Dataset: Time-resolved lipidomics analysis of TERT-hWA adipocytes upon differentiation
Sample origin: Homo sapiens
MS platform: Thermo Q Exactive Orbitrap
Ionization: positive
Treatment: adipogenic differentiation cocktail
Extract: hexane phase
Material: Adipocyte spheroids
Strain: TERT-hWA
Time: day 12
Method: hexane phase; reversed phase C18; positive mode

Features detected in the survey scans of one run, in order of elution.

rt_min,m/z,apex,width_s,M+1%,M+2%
3.59,411.173,4.6e4,86,-,-
3.59,422.290,4.0e4,223,-,-
3.59,350.822,3.5e4,126,-,-
3.59,301.901,2.6e4,56,-,-
3.59,492.885,2.4e4,83,-,-
3.59,346.296,2.0e4,67,-,-
3.59,372.348,2.0e4,48,-,-
3.59,566.815,2.0e4,35,-,-
3.64,428.338,3.9e5,11,25,-
3.64,456.369,8.3e4,13,-,-
3.64,375.196,8.2e4,11,-,-
3.64,380.280,6.7e4,24,-,-
3.64,368.280,5.9e4,13,-,-
3.64,396.312,4.8e4,11,-,-
3.64,335.222,4.5e4,102,-,-
3.64,280.891,2.7e4,150,-,-
3.64,283.149,1.8e4,27,-,-
3.64,324.809,1.8e4,35,-,-
3.64,606.788,1.7e4,24,-,-
3.64,293.211,1.6e4,24,-,-
3.64,264.853,1.6e4,24,-,-
3.68,344.316,2.7e4,207,-,-
3.68,362.327,2.4e4,11,-,-
3.68,297.279,2.3e4,45,-,-
3.68,576.845,1.5e4,19,-,-
3.73,476.317,1.2e5,11,-,-
3.73,422.385,8.4e4,126,-,-
3.73,444.288,2.9e4,94,-,-
3.73,317.115,2.2e4,53,-,-
3.73,397.238,2.1e4,11,-,-
3.73,340.932,1.8e4,21,-,-
3.77,374.327,2.3e4,16,-,-
3.77,373.070,2.1e4,153,-,-
3.77,394.296,1.9e4,29,-,-
3.77,385.351,1.7e4,21,-,-
3.81,716.553,5.5e4,11,-,-
3.86,672.526,1.1e5,13,65,-
3.86,364.811,4.2e4,271,-,-
3.86,466.411,4.0e4,145,-,-
3.86,488.799,3.2e4,153,-,-
3.86,406.785,3.0e4,236,-,-
3.86,390.799,2.6e4,37,-,-
3.90,446.348,3.1e5,8,17,-
3.90,488.396,2.8e5,8,-,-
3.90,474.379,2.4e5,8,-,-
3.90,477.243,2.4e5,8,-,-
3.90,384.311,2.3e5,11,-,-
3.90,474.343,1.4e5,8,-,-
3.90,412.343,1.1e5,11,-,-
3.90,351.330,8.5e4,94,-,-
3.90,440.870,7.3e4,250,-,-
3.90,356.910,7.3e4,395,-,-
3.90,535.401,7.2e4,86,-,-
3.90,372.882,7.1e4,298,-,-
3.90,295.227,6.3e4,19,-,-
3.90,274.165,5.5e4,16,-,-
3.90,654.333,5.4e4,80,-,-
3.90,373.140,5.3e4,573,-,-
3.90,286.201,5.3e4,22,-,-
3.90,272.945,4.3e4,110,-,-
3.90,287.155,4.3e4,290,-,-
3.90,420.812,4.1e4,188,-,-
3.90,286.274,3.8e4,360,-,-
3.90,269.175,3.4e4,123,-,-
3.90,251.128,3.3e4,51,-,-
3.90,267.232,3.0e4,129,-,-
3.95,270.279,1.6e5,19,-,-
3.95,288.922,1.5e5,360,-,-
3.95,304.895,1.4e5,282,-,-
3.95,475.374,1.2e5,11,-,-
3.95,628.500,1.2e5,19,55,-
3.95,432.284,6.8e4,13,-,-
3.95,377.327,5.7e4,131,-,-
3.95,261.222,5.3e4,43,-,-
3.95,482.856,4.5e4,202,-,-
3.95,285.221,4.5e4,22,-,-
3.95,398.400,4.4e4,54,-,-
3.95,281.843,4.1e4,19,-,-
3.95,301.293,3.6e4,56,-,-
3.95,311.295,3.6e4,134,-,-
3.95,295.957,3.1e4,169,-,-
3.95,299.258,3.1e4,163,-,-
3.95,262.253,3.1e4,199,-,-
3.95,290.233,2.8e4,40,-,-
3.95,283.226,2.4e4,33,-,-
3.99,378.358,1.3e5,183,26,-
3.99,290.867,1.1e5,619,-,-
3.99,468.348,5.6e4,16,-,-
3.99,454.331,3.9e4,30,-,-
3.99,629.370,2.5e4,121,-,-
3.99,659.514,2.5e4,155,-,-
4.04,584.474,2.1e5,22,33,-
4.04,369.385,4.6e4,13,-,-
4.08,276.217,2.8e4,166,-,-
4.08,363.311,2.0e4,16,-,-
4.13,540.448,3.1e5,19,26,-
4.13,362.853,5.1e4,269,-,-
4.13,440.316,4.9e4,14,-,-
4.13,380.280,3.8e4,100,-,-
4.13,422.348,3.6e4,14,-,-
4.13,362.866,2.8e4,64,-,-
4.13,645.467,2.7e4,16,-,-
4.13,349.237,2.4e4,19,-,-
4.13,294.879,2.3e4,11,-,-
4.13,297.279,2.2e4,19,-,-
4.13,310.851,2.1e4,19,-,-
4.13,284.838,2.0e4,11,-,-
4.13,342.337,2.0e4,22,-,-
4.13,328.248,1.9e4,22,-,-
4.17,554.177,2.9e5,22,55,33
4.17,430.235,1.4e5,14,-,-
4.17,405.183,1.3e5,11,-,-
4.17,398.270,5.4e4,14,-,-
4.17,356.353,5.4e4,166,-,-
4.17,424.898,5.1e4,406,-,-
4.17,414.868,4.3e4,309,-,-
4.17,484.801,3.4e4,96,-,-
4.17,275.237,3.1e4,158,-,-
4.17,290.135,2.3e4,16,-,-
4.22,496.422,3.5e5,27,31,-
4.22,582.208,1.5e5,22,53,36
4.22,371.102,3.6e4,38,-,-
4.22,508.189,3.0e4,86,-,-
4.22,623.454,2.9e4,30,-,-
4.22,372.347,2.7e4,56,-,-
4.22,457.234,2.1e4,16,-,-
4.22,404.821,1.8e4,16,-,-
4.26,430.841,5.0e4,279,-,-
4.26,293.173,1.9e4,19,-,-
4.31,341.248,2.1e5,11,-,-
4.31,358.332,1.7e5,19,19,-
4.31,330.301,8.7e4,35,-,-
4.31,335.256,3.7e4,22,-,-
4.31,295.263,3.2e4,22,-,-
4.31,370.369,3.2e4,97,-,-
4.36,579.427,3.9e4,96,-,-
4.36,283.176,2.4e4,16,-,-
4.36,346.010,2.4e4,30,-,-
4.36,422.304,2.1e4,22,-,-
4.36,384.208,2.0e4,29,-,-
4.40,557.415,4.5e4,89,68,-
4.40,318.166,2.7e4,43,-,-
4.40,432.282,2.1e4,16,-,-
4.44,288.232,1.1e5,11,-,-
4.44,282.279,7.3e4,16,-,-
4.44,391.342,5.8e4,19,-,-
4.44,535.903,4.9e4,48,-,-
4.44,437.403,2.9e4,16,-,-
4.49,504.325,3.5e5,11,-,-
4.49,459.267,2.1e5,8,-,-
4.49,355.227,1.8e5,11,-,-
4.49,601.441,3.9e4,72,-,-
4.49,528.425,2.7e4,11,-,-
4.49,401.411,2.7e4,43,-,-
4.49,336.238,1.9e4,32,-,-
4.53,425.306,2.3e5,8,33,-
4.53,470.364,1.1e5,8,-,-
4.53,505.350,4.2e4,16,-,-
4.53,498.278,3.9e4,104,-,-
4.53,513.890,3.6e4,54,-,-
4.53,500.396,3.4e4,19,-,-
4.53,352.233,2.8e4,164,-,-
4.53,550.844,2.5e4,56,-,-
4.53,278.269,2.0e4,30,-,-
4.58,392.374,1.9e5,16,30,-
4.58,315.045,1.2e5,11,-,-
4.58,347.316,9.3e4,16,-,-
4.58,491.375,5.8e4,86,66,-
4.58,385.235,4.6e4,110,-,-
4.58,788.537,3.0e4,21,-,-
4.58,323.190,2.9e4,37,-,-
4.58,760.823,2.1e4,19,-,-
4.58,528.771,2.0e4,27,-,-
4.62,393.290,1.4e5,35,23,-
4.62,408.311,1.3e5,73,26,-
4.62,287.201,2.1e4,16,-,-
4.66,431.384,6.5e4,11,-,-
4.66,430.409,3.8e4,75,-,-
4.66,492.885,3.6e4,193,-,-
4.66,293.173,2.3e4,21,-,-
4.71,320.316,2.7e5,29,-,-
4.71,348.348,2.0e5,27,23,-
4.71,303.290,1.8e5,24,-,-
4.71,325.272,5.9e4,27,-,-
4.71,469.362,4.4e4,86,62,-
4.71,766.525,2.6e4,35,-,-
4.71,470.246,2.4e4,37,-,-
4.75,353.248,3.2e5,11,27,-
4.75,374.222,3.1e5,13,25,-
4.75,352.240,2.5e5,11,-,-
4.75,390.196,2.2e5,11,25,-
4.75,558.417,1.1e5,8,-,-
4.75,415.250,6.8e4,13,-,-
4.75,513.388,5.9e4,89,-,-
4.75,364.257,3.1e4,51,-,-
4.75,337.315,2.4e4,54,-,-
4.75,703.508,2.4e4,21,-,-
4.80,304.212,3.0e4,158,-,-
4.80,832.636,2.9e4,48,-,-
4.80,429.844,2.3e4,19,-,-
